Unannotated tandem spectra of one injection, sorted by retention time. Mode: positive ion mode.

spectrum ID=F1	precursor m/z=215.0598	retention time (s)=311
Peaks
84.9390 223
84.9820 84
98.9705 86
102.9894 1000
114.9475 77
115.9875 101
121.0012 254
124.0816 67
134.9691 106
141.0401 84
158.9205 82
159.9899 77
169.9954 74
176.9273 89
184.1015 604
185.1063 127
188.0396 74
190.0405 211
194.0819 106
204.0527 439
204.8809 70
212.1002 187

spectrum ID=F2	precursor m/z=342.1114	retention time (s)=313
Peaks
268.0901 1000
269.0898 151
276.0703 27
283.0811 25
294.0934 67
296.7144 31
298.0438 25
301.0843 28
305.0746 60
311.0865 35
314.0786 241
316.0788 34
317.0788 30
319.0865 122
319.7857 26
328.0965 407
329.0998 88
333.1048 172
334.0901 53
337.1123 25
340.1208 57
342.1107 426

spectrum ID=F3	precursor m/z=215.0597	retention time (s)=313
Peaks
80.9270 103
82.9612 476
84.9384 116
84.9769 471
97.9714 108
102.9891 958
112.9048 119
113.9485 111
121.0007 196
131.9125 103
139.0159 122
167.0581 122
181.0305 119
182.0422 161
183.0928 151
184.0992 1000
185.1095 175
188.0826 119
190.0348 140
194.9398 103
204.0540 267
212.0936 643

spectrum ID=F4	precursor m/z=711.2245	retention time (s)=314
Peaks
334.0874 24
336.1151 184
337.1160 25
346.0926 29
370.0546 38
398.0868 819
399.0902 167
416.0974 1000
417.1007 250
418.1002 57
434.1088 29
711.2241 23

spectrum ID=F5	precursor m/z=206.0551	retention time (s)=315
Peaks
84.9427 433
84.9779 600
85.9785 175
102.9900 712
113.9440 150
121.0025 125
143.0030 133
149.0485 142
149.0888 129
167.0667 208
172.0175 233
184.0991 1000
185.1035 458
189.9368 83
190.0126 188
199.0421 158
204.0575 246

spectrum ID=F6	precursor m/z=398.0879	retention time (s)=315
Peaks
83.0407 130
240.0601 202
241.0633 102
258.0718 262
268.0889 441
276.0791 209
280.0558 459
294.0959 387
298.0668 410
299.0752 124
310.0632 103
316.0786 871
317.0827 256
328.0800 170
334.0882 1000
335.0901 279
336.1143 255
342.0557 147
346.0836 114
370.0547 236
388.0656 181
398.0858 836

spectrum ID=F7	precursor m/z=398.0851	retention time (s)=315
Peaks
240.0593 79
258.0702 208
268.0892 412
269.0895 83
276.0828 198
280.0589 295
281.0544 61
294.0953 249
298.0663 303
299.0692 105
316.0801 673
317.0891 123
324.0641 69
328.0823 145
334.0893 1000
335.0960 70
336.1135 328
337.1203 101
370.0540 100
388.0650 116
389.0729 71
398.0872 479

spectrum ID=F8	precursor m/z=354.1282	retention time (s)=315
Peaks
212.0982 33
268.0880 1000
269.0922 250
276.0811 41
280.0562 98
286.1042 56
294.0908 28
298.0698 146
305.0723 54
314.0788 257
315.0799 28
316.0793 154
317.0826 25
319.0922 77
320.0946 40
328.0969 319
333.1065 107
334.0919 191
335.0925 29
342.0576 25
342.1111 215
343.1112 24

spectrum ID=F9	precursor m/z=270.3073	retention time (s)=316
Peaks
156.0672 30
168.0704 20
184.0997 688
185.1033 105
186.2107 139
196.1015 45
212.0962 588
213.0986 126
268.0886 1000
270.3073 530

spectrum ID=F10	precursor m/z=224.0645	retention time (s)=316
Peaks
97.9484 718
102.9241 494
113.9466 1000
124.9805 847
144.9601 341
155.9612 518
165.0423 400
180.9552 435
181.0333 753
184.1041 765
194.9762 353
200.0977 294
212.1004 541
213.0986 435

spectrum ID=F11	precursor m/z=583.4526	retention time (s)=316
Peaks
84.0235 41
158.9461 35
204.9013 40
229.1261 51
243.9308 36
270.3071 1000
271.3131 261
272.3167 66
276.8271 35
279.2973 34
336.1111 223
337.1140 88
338.1170 37
341.0984 35
362.8421 38
380.8303 38
383.1509 37
388.0633 36
416.0987 44
426.8611 46
450.9901 33
575.7458 37

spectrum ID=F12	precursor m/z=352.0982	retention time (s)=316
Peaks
212.0959 48
240.0557 27
258.0706 56
268.0892 1000
269.0914 190
276.0813 46
280.0573 65
286.0998 61
292.0853 27
294.0932 50
298.0690 125
305.0774 62
314.0794 264
316.0806 140
317.0834 41
319.0893 94
328.0949 330
333.1085 110
334.0892 206
335.0920 27
342.0587 27
342.1113 204

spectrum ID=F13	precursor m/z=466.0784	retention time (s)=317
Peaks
123.0640 90
128.9346 58
194.9265 148
201.9397 104
203.0537 83
234.9202 43
262.9086 92
268.8848 66
302.9661 70
308.0836 46
331.0198 41
334.0907 97
336.1135 1000
337.1141 116
338.1308 63
350.1918 49
371.9966 68
372.0777 39
399.1006 80
408.1204 43
409.9178 48
411.0329 49

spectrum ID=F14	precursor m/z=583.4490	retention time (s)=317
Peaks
128.9379 70
193.0160 74
194.9880 112
209.1036 92
242.1341 67
262.9153 81
270.3068 1000
271.3098 222
336.1153 764
337.1169 193
339.0617 103
339.1309 79
345.2274 79
353.7369 81
372.0361 67
378.9336 99
382.8434 72
398.8190 90
423.7976 65
447.8940 49
454.1857 74
482.0871 83

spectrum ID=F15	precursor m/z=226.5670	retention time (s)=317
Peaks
79.0364 462
81.0508 173
84.9762 553
90.9593 193
101.9344 244
102.9884 467
113.9462 1000
115.0615 188
120.9983 162
121.0851 223
123.9999 259
139.9792 289
157.9796 223
158.9515 320
171.0526 183
173.0264 264
175.1331 167
184.0940 345
189.9744 249
190.0349 208
204.0556 650
212.0970 685

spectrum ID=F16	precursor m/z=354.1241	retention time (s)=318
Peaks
212.0953 83
240.0596 37
242.1071 41
258.0710 76
268.0883 1000
269.0925 200
276.0855 92
280.0562 137
286.0997 45
294.0954 50
298.0680 108
305.0777 48
314.0794 213
315.0847 31
316.0790 149
317.0811 34
319.0908 45
328.0936 200
333.1068 57
334.0898 199
335.0937 34
342.1107 130

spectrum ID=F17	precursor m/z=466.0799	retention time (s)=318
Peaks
80.0301 50
153.1246 127
158.9494 64
169.0014 61
170.9838 94
194.9219 44
268.0827 54
269.0934 48
276.0807 43
298.0610 51
305.9412 43
308.0847 80
334.0970 107
334.1632 46
336.1133 1000
337.1172 266
350.0467 42
366.2326 42
388.0645 51
408.1162 90
416.0423 68
435.1404 42

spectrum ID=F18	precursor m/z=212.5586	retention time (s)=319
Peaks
83.0654 248
84.9421 451
85.9172 160
92.0358 180
102.0071 189
102.9869 184
113.0192 277
118.9064 170
128.0470 180
129.0253 257
131.9570 155
139.0119 117
141.0426 112
156.0693 194
163.8969 214
176.9674 126
183.1367 151
184.1001 1000

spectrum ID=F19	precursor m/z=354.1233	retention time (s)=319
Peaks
212.0956 68
240.0629 37
258.0709 38
268.0883 1000
269.0913 199
276.0816 76
280.0574 93
281.0605 28
286.1010 40
294.0927 61
298.0664 128
305.0727 61
314.0795 266
315.0796 27
316.0795 204
319.0912 115
328.0945 280
333.1045 154
334.0896 194
335.0917 39
342.1117 217
343.1143 30

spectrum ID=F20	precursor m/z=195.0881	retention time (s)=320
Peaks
84.9806 123
92.9959 50
93.0513 88
95.0309 109
98.0430 128
103.9945 114
107.0356 235
121.0093 121
125.1029 83
128.9348 128
135.0296 1000
136.0306 78
149.0460 166
156.9426 69
165.0590 88
184.1019 365
186.9290 71
192.8666 88

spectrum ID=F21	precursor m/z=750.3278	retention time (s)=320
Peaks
336.1144 1000
337.1193 175
437.1920 163
438.1937 93

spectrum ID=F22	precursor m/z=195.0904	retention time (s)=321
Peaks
84.9757 31
95.0305 229
98.9576 47
107.0317 331
114.9001 55
121.0148 107
125.9446 46
128.0478 53
135.0276 1000
136.0359 177
137.0308 38
139.0269 38
149.0455 170
150.0457 46
172.0957 33
175.0149 48
184.0992 304

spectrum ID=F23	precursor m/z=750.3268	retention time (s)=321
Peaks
336.1143 1000
337.1194 157
437.1924 206
438.1943 34

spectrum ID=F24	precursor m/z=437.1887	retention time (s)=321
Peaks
124.0678 60
128.9382 38
161.0829 68
183.0146 53
250.0245 36
258.0732 74
276.0827 82
294.9128 38
316.0700 67
333.1077 40
334.0990 48
336.1089 137
341.1310 45
342.0579 38
370.0581 102
388.0671 140
398.0883 136
399.0872 186
416.0991 239
417.0907 53
424.1786 36
437.1892 1000

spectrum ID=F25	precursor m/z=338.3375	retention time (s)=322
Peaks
308.0828 109
309.0858 24
336.1146 1000

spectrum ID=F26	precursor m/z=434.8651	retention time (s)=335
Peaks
119.0713 485
168.9217 621
175.0596 576
176.9742 1000
184.8539 409
231.0894 636
244.1401 758
281.9022 515
320.8766 545
328.8526 409
433.2158 500

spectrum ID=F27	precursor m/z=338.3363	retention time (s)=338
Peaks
80.9305 113
83.0655 121
92.0356 100
95.0691 214
97.0487 299
97.0842 106
98.0872 136
107.0667 130
111.0640 190
121.0855 273
135.0989 171
156.1243 100
156.1673 97
165.0373 115
170.1448 121
229.0241 167
303.2953 104
308.0806 286
321.3051 195
322.3049 151
336.1155 1000
338.3401 128

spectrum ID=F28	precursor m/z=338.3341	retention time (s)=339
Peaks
81.0505 136
83.0658 291
86.0399 85
86.0817 83
95.0682 145
97.0474 211
97.0840 145
98.0769 76
109.0833 89
114.0750 124
121.0860 107
123.1002 177
135.1005 120
137.1219 119
149.1184 95
163.1370 121
279.2973 77
282.2673 69
303.3035 88
308.0876 85
336.1129 1000
336.1546 69

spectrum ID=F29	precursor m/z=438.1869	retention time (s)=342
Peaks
95.0683 283
128.9388 1000
168.9222 299
174.9422 488
192.9298 228
226.8923 315
262.8644 276
292.8616 291
292.9626 205
304.9100 173
363.9961 244
377.0427 260
378.2464 449
380.0409 220
394.2953 213
399.1567 205
406.1491 205

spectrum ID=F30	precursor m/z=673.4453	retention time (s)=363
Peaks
121.0837 43
156.9352 50
161.0035 38
175.0281 48
179.0559 37
180.9814 49
200.9419 106
220.9221 53
226.9361 39
236.9052 49
262.9153 94
287.1237 47
294.8659 37
322.9460 38
336.1142 1000
337.1151 113
388.8418 58
404.8678 66
424.8042 43
484.8021 48
612.8523 45
671.2191 51

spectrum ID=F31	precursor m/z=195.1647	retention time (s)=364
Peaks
77.0210 49
96.0601 48
98.0448 57
101.9976 48
102.9309 36
107.0331 1000
108.0409 61
109.0478 56
111.0756 55
124.0707 61
130.8731 59
134.9240 57
135.0282 995
136.0319 134
139.0963 53
140.9389 36

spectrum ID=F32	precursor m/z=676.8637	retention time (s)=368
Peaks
111.0981 88
123.9274 104
158.9503 83
163.0240 88
181.1807 96
198.9647 116
200.9403 477
226.9395 194
238.9288 179
246.9111 111
296.9081 86
304.9084 114
324.9553 121
336.1158 1000
336.9222 154
337.1171 492
338.1210 131
461.2026 93
534.8678 88
543.1854 91
613.8187 131
642.7737 101

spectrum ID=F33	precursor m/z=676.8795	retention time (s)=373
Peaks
90.9551 89
107.9502 81
122.0888 116
128.9353 116
128.9994 72
161.0047 107
174.9356 107
198.9393 81
200.9399 570
226.9408 89
306.9111 81
336.1175 1000
336.9161 235
337.1170 183
339.1887 74
358.8932 114
450.3251 112
453.2458 85
507.2363 98
517.0000 103
527.9642 83
582.8784 74

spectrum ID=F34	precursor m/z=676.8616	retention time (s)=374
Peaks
116.0421 98
175.9408 98
200.9416 810
224.8938 108
264.9209 87
273.1378 90
276.9106 146
280.9095 98
336.1152 1000
337.0246 103
337.1130 291
338.1238 139
343.1210 90
344.8793 198
348.9247 95
354.9135 100
378.9136 87
405.9173 95
446.2421 98
487.1007 87
534.0604 105
581.2642 98

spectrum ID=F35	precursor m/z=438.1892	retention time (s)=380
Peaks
83.0419 287
90.9554 302
122.0536 248
128.9378 233
147.1004 271
160.9585 279
166.9260 248
174.9548 264
175.1167 326
177.0758 388
199.1270 372
211.1830 380
236.9266 496
321.8971 155
323.1627 403
416.0496 171
438.1895 1000

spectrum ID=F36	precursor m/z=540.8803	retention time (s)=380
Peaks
90.9583 87
144.9753 94
158.9540 110
163.0588 87
200.9399 1000
202.9922 79
226.9370 105
284.2766 71
297.0836 126
310.9211 105
311.2888 87
313.2103 87
336.9134 94
356.1050 87
356.9075 66
372.2304 142
385.0102 76
390.2677 55
437.1721 84
496.0709 68
538.3461 97
539.3470 81

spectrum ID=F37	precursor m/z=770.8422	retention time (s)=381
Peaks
83.0419 67
102.9926 77
140.0522 91
181.0685 71
209.0690 69
226.8697 105
226.9420 827
362.9201 156
370.9868 73
378.9106 65
397.0073 67
431.1622 69
433.2247 65
433.8728 81
437.1900 1000
455.3118 93
459.3363 65
576.7651 103
597.1032 65
636.7623 71
729.0498 85
768.7375 71

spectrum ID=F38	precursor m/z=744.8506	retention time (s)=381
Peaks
90.9564 218
182.0419 93
200.9412 821
202.9456 80
226.9419 257
264.9198 119
336.9188 1000
337.9268 83
381.2835 117
394.3264 91
427.1715 73
453.1856 135
474.9161 86
514.8245 86
527.2574 73
564.1937 142
587.9857 70
616.9882 70
631.3649 86
713.0395 93
738.5377 88
741.4949 80

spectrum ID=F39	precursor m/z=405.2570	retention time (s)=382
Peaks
158.9447 71
167.0521 91
200.9448 99
203.0607 183
233.1399 91
266.1639 69
293.1343 53
311.2810 99
317.1713 74
336.1059 94
405.2544 1000

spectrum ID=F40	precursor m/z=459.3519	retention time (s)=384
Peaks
119.0716 99
123.0339 61
181.0351 65
184.8746 70
252.8587 47
254.9707 92
256.0475 85
264.8651 40
267.2594 60
296.9894 65
304.8096 56
319.0174 123
327.0013 58
342.9521 69
360.3265 60
393.2948 94
401.1141 72
459.3526 1000

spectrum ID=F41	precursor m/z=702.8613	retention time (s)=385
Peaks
90.9591 255
128.9381 137
158.9494 375
226.9384 1000
227.0023 101
244.9568 93
250.2590 101
310.8537 59
311.2283 91
343.9940 88
348.9091 57
361.3334 82
362.9114 65
365.1274 206
366.1317 78
368.8791 76
378.1673 72
411.1357 101
411.8463 78
422.8400 53
427.9623 141
461.2300 69

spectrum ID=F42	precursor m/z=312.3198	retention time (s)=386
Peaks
83.0656 63
88.0441 68
88.0588 146
95.0683 68
180.1669 49
184.1000 36
184.8758 131
191.0915 54
200.1923 63
205.1059 60
207.0177 43
268.0899 1000
312.3199 702

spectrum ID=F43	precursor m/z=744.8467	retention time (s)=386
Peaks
90.9581 166
128.9381 103
151.0235 78
200.9413 1000
201.9490 82
226.9407 116
228.9508 99
250.1655 110
286.8396 93
324.9799 93
336.9230 362
337.9396 207
358.8304 80
400.8213 86
402.8390 73
404.9018 241
406.8525 95
408.1837 86
462.8858 82
469.9743 114
476.8822 75
725.8127 123

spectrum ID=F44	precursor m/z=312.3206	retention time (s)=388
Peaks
79.0335 83
95.0668 110
102.0707 98
123.0993 77
128.9365 69
137.1216 86
139.0746 65
142.9231 59
163.1388 55
181.0711 63
202.8893 61
212.0889 67
253.0925 61
268.0899 491
269.0797 59
284.2885 96
298.0742 77
310.0650 63
310.1841 71
312.3207 1000

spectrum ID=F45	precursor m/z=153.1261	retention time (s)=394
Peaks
81.0380 57
96.0639 126
108.0426 56
108.0636 60
111.0746 118
112.0542 67
122.0788 70
125.0910 93
126.0995 83
153.1250 1000

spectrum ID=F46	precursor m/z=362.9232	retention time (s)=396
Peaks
90.9580 1000
95.0683 113
98.9889 91
116.0426 82
124.0988 75
130.9916 91
144.9196 68
158.9521 179
179.0481 62
224.8664 102
226.9395 172
240.2476 99
244.8300 91
254.1296 91
275.1208 44
287.1539 68
303.1706 53
306.2965 60
342.2375 84
360.2893 82

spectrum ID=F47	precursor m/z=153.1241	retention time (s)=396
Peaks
79.0330 47
97.0697 92
98.0633 64
114.0704 76
125.0906 250
136.0864 118
153.1239 1000

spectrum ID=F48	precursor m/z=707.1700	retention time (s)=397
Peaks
90.9593 98
158.9533 72
174.9363 61
200.9472 203
226.9463 236
227.9419 70
250.1666 62
293.1885 69
294.9319 59
298.0859 56
326.8889 56
336.9188 61
368.8860 59
377.2361 56
430.9058 134
434.9162 92
436.0025 74
460.2100 61
472.2267 62
565.4203 59
637.9659 62
707.1716 1000

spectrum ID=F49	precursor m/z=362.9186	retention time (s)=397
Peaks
89.0417 109
90.9589 1000
97.0852 84
158.9523 203
184.8746 96
226.9396 109
315.1340 77
360.3129 52
361.1372 121

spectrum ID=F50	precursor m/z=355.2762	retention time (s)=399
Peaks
78.9654 78
80.9271 51
85.0818 54
94.9965 69
101.0236 106
105.0208 48
115.0389 75
117.0556 49
123.0312 58
125.9912 68
133.0539 47
147.0648 58
204.0850 69
216.9119 42
240.9122 51
243.1938 49
247.1683 90
258.8625 49
264.2699 31
338.3350 51
355.2747 1000

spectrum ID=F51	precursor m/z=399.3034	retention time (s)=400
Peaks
82.9245 43
95.0665 43
182.1433 56
201.0025 42
262.8551 46
287.1071 33
343.2215 46
363.2845 46
384.8192 38
399.3042 1000

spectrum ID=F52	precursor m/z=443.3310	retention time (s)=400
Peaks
87.9571 51
183.0849 65
212.1915 63
214.1139 83
271.1927 99
315.1495 83
362.4387 43
374.2899 101
377.2509 57
388.1351 75
388.2707 40
397.0459 71
440.4498 51
441.2115 57
443.3325 1000

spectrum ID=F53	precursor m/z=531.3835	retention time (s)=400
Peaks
90.9594 78
128.9399 149
158.9524 196
161.0611 67
185.8770 89
200.9346 113
216.9083 113
219.0168 84
226.8664 58
226.9407 60
229.1155 127
274.1859 84
283.2562 78
294.8514 107
320.2148 67
379.2369 73
395.1972 89
411.2440 78
487.1500 82
487.2429 78
529.8569 87
531.3895 1000

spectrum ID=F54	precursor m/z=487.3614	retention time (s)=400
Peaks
90.9583 88
128.9350 58
158.9476 63
195.0948 45
197.0670 98
200.1964 103
216.9071 52
226.9382 46
228.2239 126
229.2329 194
236.0937 46
246.2326 50
256.2221 49
256.2512 62
283.2553 271
284.2549 147
311.2909 143
375.1481 52
381.1849 55
484.4635 241
485.4926 49
487.3615 1000

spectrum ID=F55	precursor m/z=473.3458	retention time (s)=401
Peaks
198.9861 72
200.9413 182
248.0760 65
262.8568 72
284.8025 63
306.1296 65
333.0482 60
425.1388 53
427.2518 34
427.2962 72
471.3211 38
473.3446 1000

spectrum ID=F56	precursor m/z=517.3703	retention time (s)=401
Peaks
80.9282 81
90.9582 107
174.9403 92
184.8761 253
215.9751 79
226.9491 85
271.1898 79
272.2600 76
283.0811 98
284.2923 87
296.1284 83
325.0992 114
334.8549 83
343.2201 120
345.2142 98
397.1604 103
438.2095 76
456.2711 74
502.3168 74
515.2030 85
515.3424 135
517.3708 1000

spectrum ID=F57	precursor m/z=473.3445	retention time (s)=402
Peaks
105.0520 109
132.9712 37
171.0657 64
180.0546 79
182.8843 81
189.0388 77
200.9404 464
207.1292 55
223.1484 74
229.0132 55
284.2578 52
285.1386 53
304.8419 53
334.2780 90
359.7872 92
417.3529 61
471.3238 118
473.3430 1000

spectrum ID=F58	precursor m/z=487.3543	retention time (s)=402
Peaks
102.0734 104
153.0514 106
159.0779 104
163.8947 85
165.0782 104
199.9577 64
226.9440 121
227.1011 79
228.2209 256
246.2361 77
255.2250 114
269.1252 79
283.2517 110
284.2672 114
306.9457 67
312.2930 83
345.1637 69
361.1664 125
469.3234 91
484.4681 160
485.3355 102
487.3613 1000

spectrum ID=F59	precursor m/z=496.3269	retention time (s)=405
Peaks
90.9576 852
91.9612 89
158.9507 1000
170.1397 100
184.9633 84
212.2179 70
226.9132 91
226.9408 757
241.2723 89
256.2528 66
265.1007 86
272.9000 70
284.2635 109
294.8571 114
371.1774 123
387.1711 73
402.6506 68
437.2457 84
441.2116 86
493.1871 86
493.2336 91
496.3247 716

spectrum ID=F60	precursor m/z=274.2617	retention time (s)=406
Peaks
81.0460 69
88.0568 304
102.0790 119
106.1036 119
117.0494 114
147.0133 77
149.0577 104
149.0967 82
191.0723 74
230.1272 72
255.2445 62
256.2531 200
272.2571 158
274.2653 1000

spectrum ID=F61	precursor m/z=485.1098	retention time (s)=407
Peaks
88.0566 154
90.9554 285
91.9604 174
95.0668 158
137.1156 138
143.0326 138
163.1285 126
216.9162 253
228.2224 561
229.2227 130
231.0750 126
237.1062 174
255.2258 194
256.2548 206
283.1544 142
283.2592 458
301.1237 138
311.2803 178
316.8444 126
348.2750 182
429.2179 162
485.1053 1000

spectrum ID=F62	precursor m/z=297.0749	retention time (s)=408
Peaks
90.9585 1000
92.9659 63
109.0120 58
161.0861 46
175.0868 45
184.8741 261
198.0533 61
207.0177 49
213.0986 43
227.0015 43
229.0538 63
239.2333 78
240.1379 52
248.9840 32
266.0224 71
266.9967 84
268.9619 46
281.0424 153
283.0204 35

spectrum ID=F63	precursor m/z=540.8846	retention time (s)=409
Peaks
83.0411 32
88.0565 30
90.9587 33
184.8784 41
200.9400 1000
203.0168 32
226.8676 30
226.9506 33
250.8661 37
252.8724 33
256.2542 216
257.2566 46
274.2701 55
283.2180 35
283.2572 81
284.2813 151
294.8560 29
309.2761 38
311.2866 198
336.9249 37
479.5160 34
538.5783 29

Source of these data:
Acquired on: maXis
Method: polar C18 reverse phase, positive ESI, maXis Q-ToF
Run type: pooled QC
Title: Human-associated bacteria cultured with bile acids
